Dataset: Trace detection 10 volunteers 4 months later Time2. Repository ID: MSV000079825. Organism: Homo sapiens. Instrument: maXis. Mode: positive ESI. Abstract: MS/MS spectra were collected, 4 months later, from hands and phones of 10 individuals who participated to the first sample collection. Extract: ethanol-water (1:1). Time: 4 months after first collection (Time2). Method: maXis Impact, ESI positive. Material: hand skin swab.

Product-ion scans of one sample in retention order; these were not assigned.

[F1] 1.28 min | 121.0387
strong (>30%): 104.009 121.040 114.979 87.936 97.865 100.033 93.041
medium (5-30%): 118.960

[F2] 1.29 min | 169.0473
strong (>30%): 169.050 127.062 150.094 141.092 137.046 145.056 153.056 84.960 126.970 85.961 149.038 122.107 100.994 144.998

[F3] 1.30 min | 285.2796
strong (>30%): 202.984 240.151 238.984 247.974 283.207 114.050 84.960 235.150 116.976 183.112 95.089 223.137 192.886 239.154

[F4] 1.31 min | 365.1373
strong (>30%): 365.137 319.139 313.849 187.073 188.072 156.090 299.181 183.098 267.994 189.076 200.060 185.051 230.093 359.224

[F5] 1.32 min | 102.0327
strong (>30%): 88.024 79.018 97.029
medium (5-30%): 91.029 84.958 90.029 98.023 94.056 92.918
weak (<5%): 88.100 90.919 90.886

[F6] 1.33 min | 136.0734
strong (>30%): 136.072 116.026 109.072 126.043
medium (5-30%): 121.093 125.123 117.940
weak (<5%): 130.048

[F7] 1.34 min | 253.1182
strong (>30%): 253.118 166.083 247.028 242.077 210.892 120.085
medium (5-30%): 175.077 231.015 178.020 97.105 124.090 237.224 174.064 228.024

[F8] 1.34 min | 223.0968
strong (>30%): 223.097 184.034 156.894 166.090 120.079 188.123 188.073 179.023 182.983 85.103 183.071
medium (5-30%): 181.079 97.967 177.097

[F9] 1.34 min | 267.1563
strong (>30%): 267.156 81.076 183.106 114.951 155.045 207.065 206.110 241.056 242.893 95.087 109.099 110.010 167.003 137.041

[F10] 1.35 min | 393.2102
strong (>30%): 393.210 355.135 233.080 223.074 365.201 300.101 167.142 203.013
medium (5-30%): 193.071 347.203 322.933 230.858 335.113 188.072

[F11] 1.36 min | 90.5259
strong (>30%): 79.017 88.003 88.023

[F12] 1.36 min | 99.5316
strong (>30%): 88.023 90.505 82.020 83.234

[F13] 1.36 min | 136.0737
strong (>30%): 136.074 88.023
medium (5-30%): 134.038 125.022

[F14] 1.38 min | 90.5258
strong (>30%): 88.024 79.017
medium (5-30%): 88.003 88.061

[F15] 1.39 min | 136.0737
strong (>30%): 136.073
medium (5-30%): 115.042 117.957 129.996 103.087

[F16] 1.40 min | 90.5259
strong (>30%): 79.019 88.024 81.521
medium (5-30%): 87.503 90.527 88.528 79.200

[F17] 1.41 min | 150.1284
strong (>30%): 150.129
medium (5-30%): 132.004
weak (<5%): 132.102 107.004 119.017 88.074 125.020 91.012 110.007 138.047 135.105 104.007 135.128 131.067

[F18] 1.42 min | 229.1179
strong (>30%): 183.112 229.119 116.069 118.965 184.117 186.973 119.972 118.084 85.032 185.097 87.048 203.964 84.040 146.958

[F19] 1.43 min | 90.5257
strong (>30%): 88.023 79.017
medium (5-30%): 82.885 88.002

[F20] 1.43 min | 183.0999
strong (>30%): 183.100
medium (5-30%): 159.967 143.962 161.970 113.962 141.960 166.094 97.970 165.091 156.060 179.982 170.065 156.137 154.023

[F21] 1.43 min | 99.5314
strong (>30%): 79.017 81.069 88.003 88.023 88.999
medium (5-30%): 82.087 79.092 97.026

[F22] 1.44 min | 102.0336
strong (>30%): 88.023 79.017
medium (5-30%): 100.031 91.023 84.056 97.030 82.023 75.013 87.967 89.022 84.007 87.995
weak (<5%): 88.094 85.076

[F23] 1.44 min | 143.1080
strong (>30%): 143.109 84.959 125.097 125.988 107.084 133.979 97.966 126.097 115.089
medium (5-30%): 97.987 117.984 97.109 108.089 113.965

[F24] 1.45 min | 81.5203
strong (>30%): 79.018 79.519

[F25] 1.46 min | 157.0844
strong (>30%): 157.081 134.022 121.001 98.070
medium (5-30%): 137.030 117.099 139.076 106.991 125.002 101.019

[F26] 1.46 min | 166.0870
strong (>30%): 84.959 166.088 143.995 120.081 125.989 131.046 130.966 118.048 142.980 145.034 121.094
medium (5-30%): 163.191 149.045 124.023

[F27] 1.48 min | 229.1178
strong (>30%): 183.111 229.119 116.066 118.087 207.151 187.125 115.087 162.008 175.156 177.055 187.163 198.140 116.089 211.105

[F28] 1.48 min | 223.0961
strong (>30%): 223.094 166.088 215.130 158.055 217.083 207.151 177.108 200.086 219.092 98.979 204.138 156.989 107.088 141.965

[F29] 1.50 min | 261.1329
strong (>30%): 261.133
medium (5-30%): 132.102 183.104 239.070 169.080 198.108 86.098 244.119 212.992 143.106 156.862 229.026 257.044 199.062

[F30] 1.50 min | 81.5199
strong (>30%): 79.017
